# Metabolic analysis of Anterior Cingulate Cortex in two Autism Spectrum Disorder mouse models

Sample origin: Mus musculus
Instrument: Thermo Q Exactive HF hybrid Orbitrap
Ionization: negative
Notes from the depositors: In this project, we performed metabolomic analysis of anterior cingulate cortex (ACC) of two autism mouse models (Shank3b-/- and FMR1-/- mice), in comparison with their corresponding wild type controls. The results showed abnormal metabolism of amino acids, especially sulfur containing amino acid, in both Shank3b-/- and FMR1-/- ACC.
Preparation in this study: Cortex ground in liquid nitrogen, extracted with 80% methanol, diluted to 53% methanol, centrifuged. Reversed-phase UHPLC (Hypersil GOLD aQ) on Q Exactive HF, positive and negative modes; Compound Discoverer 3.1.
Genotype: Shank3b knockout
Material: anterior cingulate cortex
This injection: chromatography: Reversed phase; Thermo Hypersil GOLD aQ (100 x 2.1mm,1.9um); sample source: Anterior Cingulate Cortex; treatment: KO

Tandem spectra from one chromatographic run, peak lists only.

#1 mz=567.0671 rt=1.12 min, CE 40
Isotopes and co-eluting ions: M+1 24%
| m/z | rel. int. |
|---|---|
| 78.9592 | 100 |
| 302.2824 | 60 |
| 330.7390 | 22 |
| 195.0788 | 21 |

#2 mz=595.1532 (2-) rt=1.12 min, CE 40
| m/z | rel. int. |
|---|---|
| 1047.3168 | 100 |
| 933.5588 | 90 |
| 911.0399 | 86 |
| 135.8282 | 85 |
| 150.4215 | 80 |
| 149.3947 | 79 |
| 401.7119 | 78 |
| 96.1616 | 77 |
| 171.7352 | 77 |
| 113.4977 | 71 |

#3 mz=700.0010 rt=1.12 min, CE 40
| m/z | rel. int. |
|---|---|
| 302.2811 | 100 |
| 182.0217 | 37 |
| 302.3138 | 35 |
| 169.0738 | 34 |

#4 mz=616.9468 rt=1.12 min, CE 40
| m/z | rel. int. |
|---|---|
| 302.3060 | 100 |
| 585.2482 | 96 |
| 53.0523 | 78 |
| 61.8954 | 76 |

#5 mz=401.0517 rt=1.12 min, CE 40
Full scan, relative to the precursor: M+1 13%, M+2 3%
| m/z | rel. int. |
|---|---|
| 96.9604 | 100 |
| 78.9593 | 7 |

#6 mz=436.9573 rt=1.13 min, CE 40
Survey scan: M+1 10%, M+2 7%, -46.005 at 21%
| m/z | rel. int. |
|---|---|
| 96.9703 | 100 |
| 78.9595 | 92 |
| 338.9910 | 84 |
| 302.3051 | 67 |
| 74.0075 | 36 |
| 111.0100 | 35 |
| 207.0528 | 33 |
| 89.9283 | 30 |
| 78.9660 | 27 |

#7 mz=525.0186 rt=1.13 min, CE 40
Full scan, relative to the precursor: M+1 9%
| m/z | rel. int. |
|---|---|
| 78.9593 | 100 |
| 158.9265 | 28 |
| 525.0208 | 19 |
| 507.0052 | 17 |
| 302.2786 | 14 |
| 384.0040 | 14 |
| 402.0117 | 13 |
| 96.9694 | 13 |
| 302.3119 | 12 |
| 96.9607 | 10 |
| 121.9720 | 8 |
| 52.9794 | 8 |

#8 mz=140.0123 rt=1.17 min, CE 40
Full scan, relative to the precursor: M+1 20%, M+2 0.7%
| m/z | rel. int. |
|---|---|
| 78.9592 | 100 |

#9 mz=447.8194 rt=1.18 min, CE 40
| m/z | rel. int. |
|---|---|
| 326.0442 | 100 |
| 313.8198 | 99 |
| 331.8314 | 90 |
| 78.9592 | 84 |
| 167.0442 | 59 |
| 233.8536 | 58 |
| 236.0655 | 47 |
| 294.0714 | 43 |
| 349.8412 | 41 |
| 251.8643 | 38 |
| 276.0615 | 38 |
| 150.0180 | 33 |
| 128.0355 | 31 |
| 181.0592 | 29 |

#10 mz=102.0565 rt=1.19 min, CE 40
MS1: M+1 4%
| m/z | rel. int. |
|---|---|
| 102.0564 | 100 |
| 84.0458 | 3 |

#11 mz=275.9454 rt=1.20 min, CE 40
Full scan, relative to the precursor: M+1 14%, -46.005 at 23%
| m/z | rel. int. |
|---|---|
| 78.9593 | 100 |
| 140.0123 | 48 |
| 124.0079 | 43 |
| 96.9701 | 27 |
| 129.0208 | 5 |
| 79.9579 | 5 |
| 220.8031 | 4 |

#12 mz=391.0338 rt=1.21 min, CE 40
| m/z | rel. int. |
|---|---|
| 124.0077 | 100 |
| 271.0054 | 12 |
| 243.9667 | 9 |
| 168.0282 | 8 |
| 78.9594 | 6 |
| 79.9576 | 5 |
